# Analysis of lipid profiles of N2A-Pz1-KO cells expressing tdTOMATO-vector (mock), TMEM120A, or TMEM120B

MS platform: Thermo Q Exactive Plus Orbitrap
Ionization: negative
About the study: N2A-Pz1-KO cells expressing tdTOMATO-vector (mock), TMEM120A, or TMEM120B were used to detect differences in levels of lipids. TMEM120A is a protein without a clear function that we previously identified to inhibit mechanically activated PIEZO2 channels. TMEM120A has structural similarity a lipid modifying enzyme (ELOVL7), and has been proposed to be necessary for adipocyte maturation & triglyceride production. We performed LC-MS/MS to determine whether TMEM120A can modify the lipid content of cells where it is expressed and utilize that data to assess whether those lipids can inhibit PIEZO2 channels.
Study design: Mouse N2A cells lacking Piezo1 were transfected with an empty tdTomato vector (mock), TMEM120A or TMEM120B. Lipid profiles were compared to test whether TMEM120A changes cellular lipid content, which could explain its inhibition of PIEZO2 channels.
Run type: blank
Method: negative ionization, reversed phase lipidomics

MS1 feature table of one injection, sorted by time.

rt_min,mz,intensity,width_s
10.59,418.967,3.4e4,29
10.60,361.257,1.7e4,16
10.60,368.042,2.9e4,49
10.60,223.028,2.0e4,16
10.60,277.217,1.7e4,19
10.61,317.250,1.9e4,21
10.65,470.033,3.7e4,168
10.65,523.134,2.0e4,10
10.66,461.116,7.1e4,10
10.67,201.026,8.0e4,6
10.67,444.985,3.2e4,49
10.67,302.221,2.3e4,25
10.68,224.023,3.3e4,39
10.68,613.048,3.1e4,67
10.70,222.010,1.7e4,80
10.71,201.026,7.6e4,5
10.72,304.052,2.5e4,38
10.73,265.030,3.5e4,75
10.73,239.060,3.0e4,9
10.73,364.979,1.8e4,20
10.78,348.966,2.4e4,16
10.79,234.026,7.1e4,94
10.79,299.259,4.0e4,30
10.81,233.030,3.3e4,63
10.82,335.220,2.2e4,11
10.83,307.041,4.2e4,84
10.85,203.946,8.0e4,20
10.85,388.029,5.7e4,208
10.85,473.283,2.0e4,12
10.87,456.017,1.9e4,13
10.92,526.988,1.7e4,20
10.92,224.023,3.0e4,12
10.93,487.226,2.1e4,9
10.94,405.223,3.2e4,10
10.94,339.233,2.8e4,10
10.95,260.045,5.7e4,90
10.96,337.205,1.8e4,9
10.98,305.049,5.8e4,90
10.98,323.220,5.4e4,11
10.98,327.254,2.1e4,12
10.99,347.242,2.5e4,11
10.99,306.135,1.8e4,10
11.04,292.011,1.7e4,45
11.05,280.236,3.3e4,12
11.06,403.264,2.3e4,12
11.06,450.045,2.3e4,40
11.07,635.291,2.3e4,10
11.09,396.218,4.8e4,9
11.11,531.045,5.8e4,159
11.11,435.026,3.7e4,122
11.12,353.023,4.0e4,88
11.12,205.050,2.0e4,16
11.14,265.048,5.3e4,123
11.15,270.252,4.6e4,16
11.17,201.026,7.0e4,6
11.17,297.047,1.9e4,5
11.18,314.078,3.4e4,12
11.18,331.266,1.7e4,16
11.19,209.004,4.1e4,79
11.20,307.997,3.2e4,16
11.20,271.020,2.7e4,27
11.20,268.236,2.5e4,17
11.21,342.994,2.0e4,22
11.24,424.997,1.9e4,17
11.24,347.051,2.0e4,44
11.25,240.059,2.2e4,7
11.26,517.029,2.7e4,54
11.29,387.348,2.2e4,8
11.30,219.994,2.2e4,5
11.30,552.035,1.9e4,5
11.30,390.000,3.6e4,105
11.30,322.981,3.0e4,4
11.30,369.997,1.7e4,8
11.31,302.994,3.8e4,46
11.31,218.958,2.9e4,12
11.31,459.369,2.5e4,5
11.32,246.987,3.4e4,6
11.32,418.325,2.1e4,4
11.33,569.229,5.5e4,2
11.33,216.038,3.9e4,73
11.34,487.226,7.0e4,3
11.48,279.233,7.7e4,8
11.49,352.219,5.8e4,5
11.49,211.134,4.2e4,6
11.51,207.031,5.5e4,5
11.52,353.217,5.8e4,4
11.52,559.200,5.3e4,7
11.54,433.045,5.7e4,36
11.55,326.187,7.8e4,5
11.55,641.090,7.5e4,4
11.55,359.297,5.0e4,4
11.56,339.242,7.7e4,3
11.56,388.029,6.3e4,37
11.56,400.255,5.1e4,5
11.56,282.975,3.6e4,7
11.56,202.026,3.6e4,3
11.56,298.156,3.5e4,4
11.56,727.264,3.1e4,7
11.57,377.236,3.8e4,12
11.57,406.226,3.6e4,4
